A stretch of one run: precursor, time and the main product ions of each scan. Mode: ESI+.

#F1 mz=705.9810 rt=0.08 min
Vs (above 60% of base peak): 644.0109. S (25-60%): 705.9801. M (5-25%): 582.0162	602.0267	622.0223	645.0135. W (below 5%): 562.0250	685.9807.

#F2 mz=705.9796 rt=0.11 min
Vs (above 60% of base peak): 644.0088. S (25-60%): 705.9786. M (5-25%): 602.0269	645.0170. W (below 5%): 622.0270.

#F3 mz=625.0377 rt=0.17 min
Vs (above 60% of base peak): 622.0287. M (5-25%): 540.0059	623.0320. W (below 5%): 393.9712	475.9950	477.9897	558.0172.

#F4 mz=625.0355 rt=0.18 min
Vs (above 60% of base peak): 622.0287. M (5-25%): 540.0057	623.0315. W (below 5%): 393.9703	475.9943	477.9897	558.0169.

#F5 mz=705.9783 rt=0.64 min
Vs (above 60% of base peak): 644.0067. M (5-25%): 602.0245	645.0161	685.9814	705.9881. W (below 5%): 582.0172.

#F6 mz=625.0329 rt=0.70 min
Vs (above 60% of base peak): 622.0286. M (5-25%): 540.0062	623.0320. W (below 5%): 393.9707	455.9866	475.9934	477.9886	558.0176.

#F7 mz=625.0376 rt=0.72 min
Vs (above 60% of base peak): 622.0287. M (5-25%): 540.0057	623.0317. W (below 5%): 393.9709	455.9879	475.9934	477.9904	558.0170.

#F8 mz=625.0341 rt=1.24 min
Vs (above 60% of base peak): 622.0287. M (5-25%): 540.0057	623.0310. W (below 5%): 393.9700	455.9862	475.9938	477.9897	558.0169.

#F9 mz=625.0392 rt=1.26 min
Vs (above 60% of base peak): 622.0286. M (5-25%): 540.0068	623.0320. W (below 5%): 475.9945	477.9890	558.0150.

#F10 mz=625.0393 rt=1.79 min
Vs (above 60% of base peak): 622.0284. M (5-25%): 540.0057	623.0314. W (below 5%): 393.9713	455.9876	475.9932	477.9891	558.0159.

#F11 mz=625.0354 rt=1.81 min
Vs (above 60% of base peak): 622.0290. M (5-25%): 540.0065	623.0317. W (below 5%): 393.9710	475.9931	477.9894	558.0182.

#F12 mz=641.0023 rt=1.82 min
Vs (above 60% of base peak): 602.0159.

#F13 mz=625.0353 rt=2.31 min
Vs (above 60% of base peak): 622.0284. M (5-25%): 540.0062	623.0317. W (below 5%): 393.9700	455.9883	475.9927	477.9890	558.0170.

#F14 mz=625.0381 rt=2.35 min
Vs (above 60% of base peak): 622.0285. M (5-25%): 540.0062	623.0315. W (below 5%): 475.9930	477.9886	558.0175.

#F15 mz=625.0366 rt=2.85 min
Vs (above 60% of base peak): 622.0289. M (5-25%): 540.0062	623.0319. W (below 5%): 393.9706	455.9872	475.9931	477.9898	558.0168.

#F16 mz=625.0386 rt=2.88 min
Vs (above 60% of base peak): 622.0288. M (5-25%): 540.0062	623.0316. W (below 5%): 393.9710	455.9876	475.9937	477.9901	558.0167.

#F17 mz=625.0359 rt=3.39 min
Vs (above 60% of base peak): 622.0286. M (5-25%): 540.0056	623.0314. W (below 5%): 393.9709	455.9891	475.9944	477.9883	558.0156.

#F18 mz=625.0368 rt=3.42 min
Vs (above 60% of base peak): 622.0289. M (5-25%): 540.0059	623.0317. W (below 5%): 393.9704	455.9869	475.9934	477.9892	558.0178.

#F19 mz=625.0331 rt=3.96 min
Vs (above 60% of base peak): 622.0286. M (5-25%): 540.0055	623.0316. W (below 5%): 393.9716	455.9872	475.9940	477.9884	558.0167.

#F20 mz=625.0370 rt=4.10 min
Vs (above 60% of base peak): 622.0286. M (5-25%): 540.0061	623.0314. W (below 5%): 393.9703	475.9931	477.9891	558.0179.

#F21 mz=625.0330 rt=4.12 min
Vs (above 60% of base peak): 622.0287. M (5-25%): 540.0060	623.0318. W (below 5%): 393.9697	475.9938	477.9888	558.0172.

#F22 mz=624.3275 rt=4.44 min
Vs (above 60% of base peak): 622.0287. M (5-25%): 540.0063. W (below 5%): 393.9706	455.9872	475.9938	477.9892	558.0166.

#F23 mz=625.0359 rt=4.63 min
Vs (above 60% of base peak): 622.0287. M (5-25%): 540.0063	623.0317. W (below 5%): 393.9706	455.9883	475.9936	477.9887	558.0168.

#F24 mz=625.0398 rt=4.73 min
Vs (above 60% of base peak): 622.0284. M (5-25%): 540.0056	623.0309. W (below 5%): 393.9706	475.9946	477.9897	558.0153.

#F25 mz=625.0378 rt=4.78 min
Vs (above 60% of base peak): 622.0287. M (5-25%): 540.0055	623.0318. W (below 5%): 393.9697	455.9888	475.9936	477.9883	558.0155.

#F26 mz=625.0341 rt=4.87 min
Vs (above 60% of base peak): 622.0291. M (5-25%): 540.0062	623.0317. W (below 5%): 393.9713	475.9936	477.9892	558.0159.

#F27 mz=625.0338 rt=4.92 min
Vs (above 60% of base peak): 622.0288. M (5-25%): 540.0057	623.0323. W (below 5%): 393.9699	455.9877	475.9952	477.9893	558.0172.

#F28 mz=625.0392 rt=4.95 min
Vs (above 60% of base peak): 622.0286. M (5-25%): 540.0066	623.0311. W (below 5%): 393.9695	455.9879	475.9942	477.9892	558.0163.

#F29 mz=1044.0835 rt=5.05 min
Vs (above 60% of base peak): 245.1122. S (25-60%): 583.3221. M (5-25%): 246.1178	342.1821	455.2608	584.3301	638.3537	827.4283	828.4313	829.4471	865.4825	926.4991	1032.6075. W (below 5%): 135.0022	200.1384	228.1328	308.1963	355.1693	373.1699	456.2501	555.3323	621.3651	682.3943	736.4227	764.4330	834.4711	933.5217	1033.6199.

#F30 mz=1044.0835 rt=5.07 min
Vs (above 60% of base peak): 245.1136. S (25-60%): 583.3237	827.4285	828.4365. M (5-25%): 200.1399	246.1173	314.1858	342.1839	355.1657	373.1747	455.2674	472.2901	486.2599	584.3251	638.3520	682.3921	829.4404	865.4790	1032.6064	1033.6084. W (below 5%): 181.0961	243.1523	325.1855	409.2446	585.3321	636.3658	926.5072	933.5324.

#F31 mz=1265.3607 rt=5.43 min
Vs (above 60% of base peak): 245.1124. S (25-60%): 583.3231	827.4304. M (5-25%): 246.1176	296.1930	301.1917	342.1821	356.1405	373.1716	453.2387	455.2726	463.2582	472.2938	584.3272	638.3511	644.0104	828.4333	829.4343	968.0208	968.5295	1032.5986	1034.6152	1071.5830	1221.6968. W (below 5%): 135.0015	355.1614	486.2664	941.0074.

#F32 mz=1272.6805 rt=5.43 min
Vs (above 60% of base peak): 245.1131. M (5-25%): 148.0587	201.1218	300.1881	340.1554	355.1591	453.2449	455.2633	463.2591	583.3273	584.3251	638.3618	639.3438	707.3785	827.4205	828.4332	849.4169	933.5410	941.0059	941.5068	942.0177	943.0195.

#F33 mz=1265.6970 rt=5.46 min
Vs (above 60% of base peak): 245.1133. S (25-60%): 583.3245	644.0090. M (5-25%): 246.1193	300.1922	340.1635	373.1767	427.2567	455.2680	584.3257	620.3416	638.3585	682.3881	827.4281	828.4402	829.4368	933.5377	1032.6168	1033.6056	1038.5947.

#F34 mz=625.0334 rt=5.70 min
Vs (above 60% of base peak): 622.0286. M (5-25%): 540.0062	623.0317. W (below 5%): 393.9703	455.9871	475.9935	477.9892	558.0161.

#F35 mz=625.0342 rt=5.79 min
Vs (above 60% of base peak): 622.0288. M (5-25%): 540.0061	623.0317. W (below 5%): 393.9709	455.9874	475.9934	477.9891	558.0164.

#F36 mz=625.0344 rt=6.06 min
Vs (above 60% of base peak): 622.0287. M (5-25%): 540.0053	623.0318. W (below 5%): 393.9696	455.9875	475.9946	477.9875	558.0158.

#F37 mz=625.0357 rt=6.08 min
Vs (above 60% of base peak): 622.0288. M (5-25%): 540.0062	623.0319. W (below 5%): 393.9711	455.9870	475.9942	477.9889	558.0164.

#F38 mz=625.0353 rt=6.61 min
Vs (above 60% of base peak): 622.0287. M (5-25%): 540.0068	623.0320. W (below 5%): 393.9716	413.9775	455.9875	475.9927	477.9905	558.0162.

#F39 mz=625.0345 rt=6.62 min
Vs (above 60% of base peak): 622.0289. M (5-25%): 540.0066	623.0320. W (below 5%): 393.9707	475.9945	477.9891	558.0175.

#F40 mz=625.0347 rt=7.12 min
Vs (above 60% of base peak): 622.0288. M (5-25%): 540.0059	623.0319. W (below 5%): 393.9700	415.9715	455.9865	475.9937	477.9913	558.0167.

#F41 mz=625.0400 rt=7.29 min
Vs (above 60% of base peak): 622.0284. M (5-25%): 540.0049	623.0310. W (below 5%): 393.9714	475.9931	477.9894	558.0166.

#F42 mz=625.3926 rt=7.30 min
Vs (above 60% of base peak): 622.0289. S (25-60%): 623.0320. M (5-25%): 477.9879	540.0070. W (below 5%): 393.9704	413.9788	455.9874	475.9948	541.0087	558.0156.

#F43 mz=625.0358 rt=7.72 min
Vs (above 60% of base peak): 622.0290. M (5-25%): 540.0061	623.0326. W (below 5%): 393.9694	455.9887	475.9945	477.9897	558.0164.

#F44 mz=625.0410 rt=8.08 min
Vs (above 60% of base peak): 622.0289. M (5-25%): 540.0061	623.0325. W (below 5%): 393.9709	455.9883	475.9923	477.9893	558.0155.

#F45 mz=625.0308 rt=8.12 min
Vs (above 60% of base peak): 622.0286. M (5-25%): 540.0060	623.0314. W (below 5%): 393.9707	455.9863	475.9939	477.9886	558.0157.

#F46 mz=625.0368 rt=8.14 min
Vs (above 60% of base peak): 622.0287. M (5-25%): 540.0068	623.0320. W (below 5%): 393.9698	455.9871	475.9939	477.9909	558.0168.

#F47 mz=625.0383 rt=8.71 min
Vs (above 60% of base peak): 622.0289. M (5-25%): 540.0059	623.0319. W (below 5%): 455.9868	475.9937	477.9891	558.0169.

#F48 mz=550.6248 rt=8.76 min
Vs (above 60% of base peak): 550.6276. W (below 5%): 119.0873.

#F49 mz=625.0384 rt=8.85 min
Vs (above 60% of base peak): 622.0287. M (5-25%): 540.0062	623.0318. W (below 5%): 393.9710	475.9946	477.9901	558.0179.

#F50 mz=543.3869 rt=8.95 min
Vs (above 60% of base peak): 543.3881. M (5-25%): 256.2644	283.2631	284.2940	311.2950	312.2992	540.5351	541.5417.

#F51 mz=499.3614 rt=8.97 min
Vs (above 60% of base peak): 499.3616. W (below 5%): 90.9769.

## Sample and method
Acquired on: maXis
Run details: blank injection
Study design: Untargeted metabolomics of food samples from a human diet study, extracted with ethanol and analysed by LC-MS on a QTOF instrument.
Extract: ethanol
Material: food
Method: C18 RP-UPLC, Bruker maXis Impact QTOF
Data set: ONR - Human Diet - QTOF
Repository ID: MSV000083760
